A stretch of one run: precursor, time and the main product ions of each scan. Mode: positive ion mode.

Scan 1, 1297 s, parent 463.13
mzs = [123.1489, 193.1789, 197.1820, 213.2572, 255.1550, 279.2076, 309.3109, 321.3465, 333.2709, 337.2316, 349.3699, 350.4021, 351.3213, 361.4194, 363.3817, 375.3843, 376.2862, 389.3666, 402.3833, 403.3457, 405.3762, 407.3004, 417.4063, 427.4578, 444.5130, 445.4391, 446.3345, 454.4317];
intensities = [4, 3, 3, 3, 7, 3, 8, 3, 3, 3, 4, 4, 39, 3, 6, 3, 6, 9, 3, 6, 11, 34, 7, 9, 17, 100, 12, 4];

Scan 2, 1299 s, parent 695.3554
mzs = [283.1552, 307.1995, 308.2752, 311.3279, 358.2088, 505.3135, 519.3195, 539.5456, 576.9980, 583.4465, 590.4795, 594.6349, 614.9285, 619.5521, 621.4384, 628.4664, 632.2335, 635.4512, 637.5150, 639.4123, 649.6492, 660.4998, 664.8786, 677.4932, 678.5004, 683.8748, 686.8150, 688.6425];
intensities = [10, 4, 5, 5, 2, 3, 3, 3, 3, 5, 4, 6, 4, 3, 7, 4, 3, 5, 4, 8, 4, 4, 5, 24, 37, 4, 100, 2];

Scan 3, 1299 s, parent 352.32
mzs = [95.0850, 97.1006, 109.1008, 111.1164, 121.1007, 123.1165, 135.1166, 137.1322, 141.1271, 149.1322, 151.1476, 161.1320, 163.1479, 165.1634, 173.1318, 179.1425, 187.1476, 195.1739, 209.1530, 223.1689, 237.1842, 251.2003, 289.2886, 299.2726, 307.2987, 317.2831, 335.2935, 352.3219];
intensities = [31, 6, 26, 3, 6, 22, 6, 13, 12, 5, 5, 9, 3, 4, 4, 6, 3, 7, 3, 3, 3, 6, 4, 7, 8, 19, 100, 18];

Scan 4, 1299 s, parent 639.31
mzs = [147.1168, 337.0225, 338.0263, 339.0274, 369.1815, 393.0855, 394.0887, 395.0908, 433.1525, 470.1201, 471.1224, 525.1783, 526.1824, 527.1852, 582.2445, 583.2474, 611.3249, 639.3110];
intensities = [1, 3, 3, 2, 5, 4, 8, 6, 1, 2, 2, 2, 14, 29, 21, 100, 4, 16];

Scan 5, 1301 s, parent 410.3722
mzs = [123.1052, 186.2386, 249.0249, 252.2455, 254.1964, 281.2864, 282.2842, 309.3725, 322.3127, 335.3161, 337.2920, 351.4215, 352.3984, 354.3512, 364.3450, 365.3934, 366.2252, 368.4210, 369.1864, 373.3875, 374.3090, 375.3593, 378.4201, 382.4064, 391.4144, 392.3991, 393.4175, 395.4725];
intensities = [3, 2, 2, 2, 2, 3, 3, 3, 2, 3, 4, 5, 87, 5, 5, 4, 3, 6, 8, 3, 11, 4, 3, 4, 25, 100, 26, 5];

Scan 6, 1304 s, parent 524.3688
mzs = [184.1135, 239.1375, 413.0882, 469.1609, 506.4193, 507.4277];
intensities = [29, 2, 1, 58, 100, 3];

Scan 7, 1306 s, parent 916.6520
mzs = [133.0856, 177.1117, 309.2779, 310.2821, 335.2927, 353.3040, 581.2401];
intensities = [11, 2, 100, 1, 1, 2, 2];

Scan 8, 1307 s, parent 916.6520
mzs = [309.2662, 335.3922, 353.2700, 397.2679, 441.2880, 485.3199, 529.3040, 591.4900, 637.3253, 811.6675, 855.6551, 856.6571, 899.6352];
intensities = [49, 3, 7, 2, 6, 2, 1, 2, 23, 2, 3, 10, 100];

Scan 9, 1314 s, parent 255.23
mzs = [109.1448, 113.0991, 129.1499, 135.1686, 143.1485, 149.1677, 157.1317, 167.0938, 171.1273, 185.1634, 195.1333, 199.1588, 209.2152, 213.2480, 219.2171, 227.2366, 237.2059];
intensities = [2, 2, 2, 2, 5, 2, 6, 2, 10, 8, 15, 11, 2, 2, 23, 1, 100];

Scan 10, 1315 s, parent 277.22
mzs = [111.0767, 123.1523, 135.0474, 137.1008, 147.0590, 149.0895, 151.1043, 155.1800, 161.1869, 163.1073, 165.0922, 175.0915, 177.2211, 179.1383, 189.2146, 191.1267, 193.1598, 201.1967, 203.1051, 205.2203, 207.1883, 217.2475, 219.2255, 221.1699, 231.2387, 235.1502, 259.1773, 277.2174];
intensities = [19, 10, 18, 22, 3, 18, 21, 9, 12, 16, 29, 41, 6, 8, 5, 8, 20, 3, 100, 4, 6, 3, 5, 16, 4, 5, 94, 33];

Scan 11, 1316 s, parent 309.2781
mzs = [83.1106, 97.1171, 109.0741, 111.1082, 123.1479, 125.1648, 137.0745, 141.0813, 149.1164, 151.1237, 165.1610, 179.1508, 183.1771, 189.1214, 193.1209, 207.2636, 211.1816, 221.2289, 225.2695, 233.1560, 235.2812, 239.1324, 251.2346, 253.2785, 263.2491, 273.2278, 277.1543, 291.2691];
intensities = [7, 8, 15, 7, 14, 6, 12, 6, 5, 13, 14, 8, 7, 5, 10, 10, 6, 5, 7, 7, 6, 5, 17, 8, 5, 27, 6, 100];

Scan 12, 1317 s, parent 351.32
mzs = [109.0748, 127.0786, 137.1296, 149.1837, 151.1307, 163.1761, 165.1035, 177.2183, 191.1539, 193.2294, 205.2521, 207.1871, 209.2370, 219.2447, 225.2532, 235.2558, 239.1972, 251.2296, 267.2099, 277.2159, 293.2701, 295.1306, 305.3823, 306.3335, 315.2903, 323.3132, 333.3092, 334.3123];
intensities = [11, 11, 4, 4, 15, 2, 4, 3, 10, 3, 4, 5, 3, 2, 3, 3, 56, 3, 6, 3, 11, 9, 4, 4, 15, 2, 100, 4];

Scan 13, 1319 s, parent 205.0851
mzs = [105.1031, 109.1411, 111.1471, 135.1282, 137.1333, 147.1324, 149.0341, 159.0720, 164.0558, 187.1044, 187.9703];
intensities = [1, 8, 1, 23, 2, 3, 100, 2, 1, 5, 2];

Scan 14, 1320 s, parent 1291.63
mzs = [508.4489, 568.4915, 655.6143, 706.5992, 737.4339, 785.4973, 854.6252, 949.2058, 959.2700, 985.8538, 1016.2091, 1146.8175, 1155.8497, 1159.9155, 1217.6888, 1221.9919, 1223.5538, 1230.3054, 1233.9408, 1247.4636, 1255.3422, 1256.7557, 1273.7589];
intensities = [20, 16, 42, 28, 7, 10, 19, 21, 13, 23, 60, 15, 15, 69, 16, 100, 30, 14, 10, 20, 15, 41, 18];

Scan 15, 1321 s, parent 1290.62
mzs = [423.2361, 565.1183, 654.5563, 655.4481, 659.3627, 750.7572, 760.5471, 951.8336, 960.7570, 1034.3022, 1114.7677, 1139.6884, 1160.5577, 1176.5428, 1192.3943, 1199.1227, 1216.9716, 1220.0077, 1220.8354, 1227.7640, 1228.6793, 1244.7174, 1245.7015, 1252.6276, 1254.8545, 1255.6769, 1272.9105, 1273.9087];
intensities = [31, 20, 60, 27, 21, 18, 31, 20, 44, 18, 20, 18, 16, 22, 30, 36, 16, 21, 20, 49, 19, 20, 23, 65, 36, 65, 100, 61];

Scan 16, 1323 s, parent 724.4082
mzs = [184.1273, 233.2499, 283.2390, 349.3509, 364.3516, 387.1940, 539.5302, 561.8161, 589.6922, 615.4223, 625.6827, 626.6611, 637.4844, 638.3660, 660.3856, 661.4880, 664.4828, 665.5344, 666.4884, 674.5461, 675.5598, 688.5462, 689.4859, 690.5723, 705.8835, 706.6759, 707.5897, 715.8223];
intensities = [12, 10, 11, 10, 23, 10, 43, 13, 12, 15, 14, 11, 26, 34, 15, 52, 10, 30, 18, 12, 15, 18, 23, 12, 12, 73, 100, 53];

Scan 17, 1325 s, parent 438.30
mzs = [103.0385, 133.0857, 155.0103, 266.2838, 284.2942, 364.2603, 420.2864, 438.2967];
intensities = [2, 1, 4, 100, 50, 14, 36, 49];

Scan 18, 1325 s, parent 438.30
mzs = [266.2956, 284.3306, 364.3905, 395.3198, 420.3335, 421.3649];
intensities = [4, 31, 1, 3, 100, 18];

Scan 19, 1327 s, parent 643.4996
mzs = [98.0960, 140.1067, 154.1224, 309.2778, 376.2445, 377.2527, 378.2604, 402.2607, 404.2761, 445.3145, 458.3216, 475.3124, 489.3775, 490.3835, 501.3770, 514.3844, 516.3536, 516.3994, 531.3746, 557.4390, 569.4375, 570.4479, 571.4566, 587.4366, 613.5013, 625.4881, 628.4781, 643.4999];
intensities = [1, 4, 1, 1, 1, 10, 6, 2, 1, 58, 2, 11, 17, 2, 6, 2, 1, 1, 75, 25, 1, 1, 1, 2, 1, 1, 1, 100];

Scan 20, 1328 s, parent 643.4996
mzs = [377.2582, 378.2623, 445.3147, 475.3218, 489.3853, 490.4532, 501.4399, 516.3819, 531.3596, 532.0185, 557.4598, 587.4331, 613.4665, 625.5790, 626.4935, 634.9305];
intensities = [1, 6, 11, 4, 3, 4, 4, 1, 100, 2, 18, 3, 5, 3, 1, 1];

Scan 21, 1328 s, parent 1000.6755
mzs = [95.0850, 97.1007, 99.0436, 109.1009, 111.0437, 125.0595, 133.0857, 155.0702, 171.1376, 199.1690, 227.2000, 309.2777];
intensities = [2, 1, 4, 2, 3, 1, 4, 2, 21, 4, 25, 100];

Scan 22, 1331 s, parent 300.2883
mzs = [95.0851, 97.1005, 109.1010, 111.1163, 123.1166, 137.1327, 140.1425, 156.1732, 160.8629, 239.2365, 239.9966, 270.2778, 272.2938, 282.2784, 282.3169, 283.2625, 300.2892];
intensities = [10, 4, 8, 2, 5, 2, 3, 1, 1, 9, 1, 3, 4, 29, 1, 87, 100];

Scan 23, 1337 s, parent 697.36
mzs = [283.3232, 305.3698, 323.3625, 415.0822, 433.4017, 512.4018, 577.5540, 599.5950, 605.3937, 609.2327, 610.4334, 621.5394, 623.7021, 637.3865, 638.4119, 639.4626, 641.5233, 651.5510, 652.4523, 661.5900, 662.5004, 674.2147, 678.6092, 679.7436, 680.4499, 681.9297, 685.7745, 688.6251];
intensities = [41, 9, 46, 9, 9, 7, 10, 43, 9, 13, 70, 11, 12, 57, 26, 69, 11, 11, 10, 11, 14, 9, 10, 77, 100, 8, 12, 31];

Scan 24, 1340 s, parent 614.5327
mzs = [140.1818, 363.3195, 389.4137, 460.4837, 475.4610, 476.4111, 501.7342, 502.4985, 503.4643, 542.5647, 596.5835, 599.6634];
intensities = [5, 3, 1, 11, 31, 2, 13, 100, 7, 2, 3, 3];

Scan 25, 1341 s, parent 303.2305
mzs = [135.1801, 137.1317, 149.0807, 163.1748, 173.1697, 177.1297, 179.1310, 181.2143, 187.1370, 189.2125, 191.1336, 201.1320, 202.1843, 203.2472, 205.2150, 215.1665, 217.1968, 219.1203, 229.2616, 231.1853, 233.1225, 243.2177, 245.1155, 247.0217, 259.1737, 285.2686];
intensities = [3, 1, 8, 3, 3, 5, 1, 1, 1, 2, 14, 100, 2, 1, 4, 2, 3, 15, 2, 1, 7, 1, 3, 6, 1, 28];

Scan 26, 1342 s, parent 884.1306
mzs = [283.1592, 339.9894, 482.1654, 510.1107, 528.1024, 854.1821, 866.5629, 867.2042];
intensities = [2, 16, 3, 100, 19, 3, 3, 8];

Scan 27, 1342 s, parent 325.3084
mzs = [91.0536, 93.0693, 95.0850, 97.1007, 99.0799, 107.0851, 109.1007, 111.0803, 111.1164, 113.0956, 121.1007, 123.1165, 127.1113, 135.0802, 135.1165, 137.1321, 139.1111, 141.1269, 149.0593, 149.1321, 151.1478, 163.1475, 165.1633, 177.1641, 179.1789, 191.1790, 205.1962, 282.3140];
intensities = [5, 7, 64, 40, 13, 15, 100, 5, 29, 8, 30, 81, 13, 17, 22, 36, 9, 11, 6, 22, 34, 16, 19, 7, 9, 11, 7, 8];

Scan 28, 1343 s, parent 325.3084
mzs = [95.1297, 97.1313, 99.0934, 109.1214, 111.1239, 123.1364, 125.1419, 135.1383, 141.1163, 149.0965, 151.1638, 165.1823, 169.1542, 179.1791, 191.1748, 193.2224, 219.2212, 233.2495, 251.2724, 265.2165, 267.2598, 269.1104, 279.2480, 281.3257, 289.2583, 298.3153, 307.2790, 308.3155];
intensities = [5, 4, 5, 11, 4, 14, 5, 2, 5, 4, 13, 19, 2, 6, 9, 9, 4, 4, 4, 3, 2, 5, 3, 3, 35, 17, 100, 3];

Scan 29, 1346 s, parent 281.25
mzs = [95.1020, 109.1232, 111.0862, 113.0724, 123.1043, 125.1523, 127.1289, 137.1038, 139.1282, 141.0921, 149.0951, 151.1368, 155.1048, 165.1133, 169.1306, 177.2012, 179.1414, 183.1660, 193.1744, 197.1334, 205.1870, 207.1374, 211.1384, 225.1727, 235.2477, 246.2187, 263.2457, 264.2176];
intensities = [2, 6, 5, 2, 9, 3, 4, 10, 2, 6, 2, 11, 7, 12, 12, 2, 11, 11, 4, 16, 3, 19, 8, 8, 55, 10, 100, 18];

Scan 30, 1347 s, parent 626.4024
mzs = [283.2754, 285.1981, 309.0878, 339.2970, 341.2105, 553.2934, 609.3536];
intensities = [3, 3, 2, 1, 35, 17, 100];

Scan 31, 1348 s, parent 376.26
mzs = [83.0478, 99.1252, 113.0645, 123.1489, 127.1350, 131.0249, 137.1315, 177.1692, 203.0498, 205.2500, 222.2249, 253.2404, 254.2841, 264.2664, 287.2727, 292.2949, 293.2307, 302.3291, 318.2970, 320.2549, 321.1847, 330.3138, 331.3905, 340.3123, 341.2200, 358.3397, 359.2003];
intensities = [17, 8, 36, 6, 9, 100, 6, 5, 5, 6, 4, 5, 6, 5, 5, 5, 29, 22, 5, 19, 5, 8, 19, 4, 18, 74, 38];

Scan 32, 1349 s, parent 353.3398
mzs = [109.0801, 123.1452, 124.1226, 137.1693, 138.1833, 139.1231, 151.1054, 152.1505, 191.2228, 193.2277, 194.2310, 211.1424, 213.2217, 225.2221, 239.2640, 241.2432, 255.3113, 267.2312, 276.3408, 281.2673, 294.2542, 295.2852, 298.2344, 301.3639, 318.3605, 319.2951, 336.3999, 337.3290];
intensities = [8, 6, 4, 3, 3, 3, 7, 6, 4, 5, 7, 2, 2, 3, 3, 3, 2, 4, 3, 2, 3, 3, 3, 5, 11, 33, 50, 100];

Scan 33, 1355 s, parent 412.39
mzs = [141.1506, 159.1631, 221.1314, 227.1187, 239.1640, 257.1550, 267.2933, 283.2959, 284.2853, 290.2002, 324.3304, 331.0438, 339.2411, 349.3897, 352.3247, 354.3209, 355.3991, 356.2338, 364.3509, 366.3982, 367.3464, 370.1864, 376.3093, 377.3733, 380.3941, 393.4301, 394.3805, 395.3671];
intensities = [18, 10, 7, 10, 21, 4, 5, 10, 4, 4, 5, 5, 5, 4, 12, 19, 6, 24, 6, 4, 11, 14, 68, 12, 4, 16, 100, 72];

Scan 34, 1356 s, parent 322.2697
mzs = [123.1220, 125.0711, 137.0283, 151.1911, 163.1218, 167.1507, 192.2184, 193.1756, 209.2167, 210.1762, 220.1048, 221.2800, 223.9808, 238.2794, 250.2753, 252.1860, 262.1344, 263.2601, 264.2842, 265.1710, 266.2541, 276.2416, 280.2507, 287.2687, 294.0623, 303.3302, 304.2724, 305.3204];
intensities = [7, 4, 7, 5, 7, 4, 4, 5, 10, 10, 30, 6, 4, 4, 5, 9, 8, 5, 10, 10, 11, 7, 7, 11, 4, 17, 100, 39];

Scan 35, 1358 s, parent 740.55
mzs = [309.3091, 353.2782, 441.4464, 485.4256, 635.4781, 679.6257, 680.6160, 722.9506, 723.5842, 731.7401];
intensities = [50, 2, 2, 1, 1, 1, 2, 13, 100, 4];

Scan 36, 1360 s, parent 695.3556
mzs = [284.2623, 307.3066, 308.3418, 311.2617, 369.1354, 407.3266, 489.4358, 510.5641, 535.3312, 565.3867, 577.4736, 581.4721, 594.5014, 607.4343, 619.7387, 634.8157, 635.6064, 637.5438, 639.4924, 650.5104, 652.4391, 659.5731, 660.5824, 664.7213, 677.4561, 678.4890, 679.2827, 686.8870];
intensities = [3, 6, 12, 14, 3, 3, 3, 6, 3, 7, 4, 3, 3, 5, 3, 6, 42, 7, 14, 3, 3, 5, 3, 5, 27, 100, 3, 59];

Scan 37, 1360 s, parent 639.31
mzs = [147.1166, 337.0229, 338.0262, 339.0284, 369.1817, 393.0855, 394.0889, 395.0908, 433.1518, 470.1192, 471.1221, 525.1783, 526.1827, 527.1852, 582.2446, 583.2477, 611.3243, 639.3112];
intensities = [1, 2, 3, 3, 5, 4, 7, 7, 1, 2, 3, 2, 14, 30, 21, 100, 4, 17];

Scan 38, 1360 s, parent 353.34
mzs = [95.0850, 97.1006, 109.1007, 111.1164, 121.1006, 123.1164, 125.1321, 127.1113, 135.1166, 137.1321, 149.1320, 151.1477, 163.1475, 165.1632, 167.1423, 177.1634, 179.1789, 191.1789, 193.1944, 205.1949, 207.2093, 233.2252, 247.2423, 275.2729, 317.3198, 335.2939, 336.2977, 353.3387];
intensities = [37, 51, 100, 58, 9, 84, 18, 22, 10, 53, 27, 77, 11, 24, 6, 14, 14, 42, 18, 7, 7, 9, 8, 7, 11, 21, 8, 44];

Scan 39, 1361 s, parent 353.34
mzs = [95.0989, 109.1032, 111.1520, 123.1370, 127.0823, 137.1263, 139.1206, 149.1700, 151.1949, 165.1651, 177.1714, 179.2185, 191.2036, 193.2130, 205.2163, 207.1868, 211.1084, 219.1765, 221.2570, 233.2378, 247.2607, 291.2982, 297.1987, 307.3772, 309.3697, 317.3214, 335.3661, 336.3732];
intensities = [31, 71, 23, 70, 16, 33, 9, 10, 77, 42, 9, 23, 41, 66, 8, 19, 7, 9, 9, 19, 8, 11, 7, 9, 16, 73, 100, 27];

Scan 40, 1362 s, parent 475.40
mzs = [209.1735, 321.2999, 363.3094, 364.2776, 401.2578, 419.2164, 419.8998, 457.4009, 458.4334, 460.4790, 461.4738, 466.5204];
intensities = [2, 10, 34, 4, 3, 100, 3, 6, 2, 10, 1, 8];

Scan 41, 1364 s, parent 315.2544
mzs = [99.1363, 101.0331, 199.0851, 217.1272, 231.1766, 241.2666, 259.2614, 279.2732, 296.3456, 297.2780, 298.2494];
intensities = [47, 68, 100, 17, 5, 2, 2, 1, 4, 8, 1];

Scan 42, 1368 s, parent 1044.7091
mzs = [95.0851, 97.1005, 99.0435, 109.1008, 111.0435, 125.0595, 133.0854, 155.0698, 171.1375, 199.1691, 227.2000, 309.2776];
intensities = [2, 1, 3, 1, 3, 1, 4, 2, 11, 2, 12, 100];

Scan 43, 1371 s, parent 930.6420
mzs = [283.2057, 284.1739, 287.0381, 309.2604, 327.3024, 353.3732, 375.2856, 393.2352, 415.0947, 437.2146, 525.3763, 543.4587, 611.6664, 625.5336, 631.3917, 657.5067, 667.6243, 675.2205, 825.7403, 855.6637, 869.7054, 870.6179, 894.6729, 895.6832, 898.9579, 912.9761, 913.6436, 914.7051];
intensities = [44, 2, 11, 11, 1, 1, 1, 1, 1, 1, 2, 1, 2, 1, 3, 1, 2, 1, 2, 1, 2, 4, 1, 2, 1, 19, 100, 3];

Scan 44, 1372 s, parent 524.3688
mzs = [184.0463, 469.1192, 506.3881, 507.3784];
intensities = [29, 38, 100, 2];

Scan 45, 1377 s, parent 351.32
mzs = [95.1124, 109.0883, 111.0881, 127.0593, 137.0399, 149.1288, 151.0945, 165.1418, 167.1837, 183.2132, 193.1190, 205.2604, 209.2524, 219.0994, 221.2042, 239.2039, 267.2273, 277.2887, 281.3166, 291.2744, 293.3151, 295.2502, 305.3253, 309.3832, 315.2985, 333.2933, 334.1931, 351.3205];
intensities = [2, 5, 1, 16, 2, 2, 7, 2, 1, 1, 1, 2, 1, 1, 1, 100, 1, 1, 1, 1, 13, 3, 2, 2, 5, 39, 2, 76];

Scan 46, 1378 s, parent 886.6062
mzs = [283.2289, 415.2913, 437.2187, 543.4785, 587.3543, 631.4349, 781.5301, 825.5989, 868.9938, 869.6110];
intensities = [37, 2, 1, 1, 3, 1, 1, 2, 11, 100];

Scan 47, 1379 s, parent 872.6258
mzs = [133.0855, 177.1116, 199.1688, 309.2777, 335.2931, 353.3036];
intensities = [10, 2, 1, 100, 1, 2];

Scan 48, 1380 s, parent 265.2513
mzs = [93.0694, 95.0849, 97.0643, 97.1006, 107.0850, 109.1007, 111.0800, 111.1163, 121.1007, 123.1164, 125.0956, 125.1321, 135.0800, 135.1165, 137.1321, 139.1113, 149.1319, 151.1476, 153.1268, 163.1477, 167.1425, 177.1634, 181.1582, 191.1789, 195.1738, 209.1890, 247.2413, 265.2512];
intensities = [2, 10, 4, 9, 4, 10, 5, 7, 8, 7, 5, 2, 4, 7, 4, 6, 7, 5, 6, 6, 4, 5, 4, 4, 3, 4, 17, 100];

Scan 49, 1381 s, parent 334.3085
mzs = [95.0850, 97.1008, 107.0851, 109.1007, 110.0959, 121.1007, 123.1165, 124.1117, 127.1114, 137.1321, 138.1274, 141.1270, 152.1431, 155.1426, 163.1475, 166.1585, 169.1581, 180.1742, 190.1586, 194.1894, 204.1742, 208.1689, 218.1898, 226.1797, 236.2001, 306.3145, 316.2987, 334.3087];
intensities = [39, 7, 6, 31, 12, 7, 20, 21, 15, 9, 17, 21, 6, 16, 9, 18, 17, 100, 8, 9, 7, 17, 12, 7, 16, 27, 16, 74];

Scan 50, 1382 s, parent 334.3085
mzs = [81.1036, 109.1447, 123.1381, 127.1257, 137.0954, 141.1233, 154.1210, 163.1815, 166.1901, 169.1857, 180.1980, 190.1727, 192.2116, 204.1585, 206.2633, 208.1893, 210.2426, 218.2724, 220.2650, 226.2187, 234.2502, 236.2210, 246.2690, 248.1766, 276.3215, 306.3669, 316.3301];
intensities = [3, 3, 5, 7, 2, 14, 3, 2, 3, 1, 14, 3, 3, 4, 4, 44, 1, 5, 3, 2, 3, 4, 4, 5, 1, 5, 100];

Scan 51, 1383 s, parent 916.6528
mzs = [227.1665, 309.2578, 309.9325, 335.3753, 353.2516, 397.3764, 441.3116, 485.3566, 573.4897, 591.3823, 637.3126, 811.6451, 855.7300, 856.6879, 899.6396];
intensities = [3, 46, 2, 3, 5, 2, 5, 2, 1, 2, 14, 2, 2, 8, 100];

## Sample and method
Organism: Homo sapiens
Acquired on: LTQ Orbitrap Velos
Treatment: mock infection
Time: 12 h
Method: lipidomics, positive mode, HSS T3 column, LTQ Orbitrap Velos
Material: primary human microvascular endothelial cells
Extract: MPLEx chloroform phase (lipids)
Title: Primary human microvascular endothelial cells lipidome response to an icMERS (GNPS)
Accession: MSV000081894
